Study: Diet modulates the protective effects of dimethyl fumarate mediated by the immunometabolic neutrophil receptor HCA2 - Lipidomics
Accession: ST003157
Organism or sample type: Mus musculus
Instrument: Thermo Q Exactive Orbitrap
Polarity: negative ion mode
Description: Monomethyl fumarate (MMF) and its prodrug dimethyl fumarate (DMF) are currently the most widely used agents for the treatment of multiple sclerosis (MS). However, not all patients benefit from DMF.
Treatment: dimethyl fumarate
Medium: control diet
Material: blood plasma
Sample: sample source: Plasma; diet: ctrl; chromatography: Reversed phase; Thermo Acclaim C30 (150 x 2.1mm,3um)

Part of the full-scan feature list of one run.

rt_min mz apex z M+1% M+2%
20.95 630.886 5.7e4 - - -
20.95 592.885 5.4e4 - - -
20.95 782.832 5.3e4 - - -
20.95 580.867 5.2e4 - - -
20.95 605.889 5.0e4 - - -
20.95 698.874 4.9e4 - - -
20.95 564.937 4.9e4 - - -
20.95 632.925 4.8e4 - - -
20.95 769.089 4.8e4 - - -
20.95 548.942 4.6e4 - - -
20.95 621.620 4.4e4 1 47 -
20.95 684.917 4.2e4 - - -
20.95 648.855 4.0e4 - - -
20.95 1010.839 3.8e4 - - -
20.95 728.860 3.7e4 - - -
20.95 946.835 3.7e4 1 69 -
21.00 918.850 1.1e5 - - -
21.00 944.865 7.9e4 1 75 -
21.00 1083.905 4.9e4 1 68 22
21.00 994.881 4.1e4 1 65 -
21.00 635.635 3.7e4 - - -
21.05 903.766 1.5e5 1 58 -
21.05 759.724 5.1e4 1 48 -
21.09 1191.923 8.1e4 1 78 27
21.09 929.782 8.0e4 1 64 23
21.14 1123.936 4.1e5 1 71 29
21.14 1418.100 8.0e4 1 103 51
21.18 932.866 2.1e5 1 63 26
21.18 958.880 1.8e5 1 69 -
21.18 1097.920 1.2e5 1 65 27
21.23 717.583 5.9e4 - - -
21.23 494.911 3.7e4 - - -
21.32 946.881 6.0e4 1 60 30
21.32 649.651 4.6e4 1 49 -
21.37 830.593 1.1e5 1 50 -
21.37 802.562 8.0e4 1 47 -
21.37 352.854 7.4e4 1 7 -
21.37 438.099 7.2e4 1 24 -
21.37 366.869 5.8e4 - - -
21.37 826.560 5.1e4 1 48 -
